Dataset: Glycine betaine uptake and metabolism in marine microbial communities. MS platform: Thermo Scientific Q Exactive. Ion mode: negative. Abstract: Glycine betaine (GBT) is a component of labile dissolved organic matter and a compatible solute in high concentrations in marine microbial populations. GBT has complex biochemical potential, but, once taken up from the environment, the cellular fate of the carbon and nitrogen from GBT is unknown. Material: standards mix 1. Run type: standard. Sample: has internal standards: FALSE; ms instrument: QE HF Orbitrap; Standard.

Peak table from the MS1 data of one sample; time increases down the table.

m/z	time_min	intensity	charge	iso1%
382.5504	12.83	2.5e5	-	-
410.5637	12.85	8.0e5	-	-
394.5507	12.85	1.2e5	-	-
111.0553	12.88	1.7e5	-	-
175.0618	12.88	1.7e5	-	-
138.0663	12.88	1.3e5	-	-
866.1245	12.91	2.7e5	-	-
411.0652	12.93	2.2e5	-	-
172.9573	12.93	1.0e5	-	-
60.8695	12.94	7.6e5	-	-
80.0105	12.94	1.8e5	-	-
259.0226	12.96	8.1e5	-	-
227.8745	12.97	2.1e5	-	-
88.0028	12.99	1.7e5	-	-
114.9351	13.00	2.0e5	-	-
449.0607	13.00	1.5e5	-	-
61.0367	13.02	1.3e5	-	-
105.9348	13.02	1.1e5	-	-
61.0039	13.03	3.6e5	-	-
134.0167	13.03	9.2e4	-	-
112.9845	13.05	1.7e5	-	-
560.8765	13.05	1.3e5	-	-
138.0187	13.05	1.1e5	-	-
482.1026	13.08	4.2e5	1	29
60.8696	13.10	7.1e5	-	-
85.0283	13.10	1.5e5	-	-
96.9685	13.11	3.2e5	-	-
146.0714	13.11	1.8e5	-	-
147.0667	13.11	1.5e5	-	-
227.8717	13.14	2.1e5	-	-
313.3731	13.14	2.0e5	-	-
89.0232	13.14	1.2e5	-	-
470.5635	13.16	2.2e5	-	-
286.0159	13.17	2.3e5	-	-
172.9761	13.17	1.4e5	-	-
92.0242	13.19	8.9e5	-	-
65.0133	13.19	8.6e5	-	-
68.0130	13.19	7.4e5	-	-
82.0398	13.19	6.7e5	-	-
136.0506	13.19	6.0e5	-	-
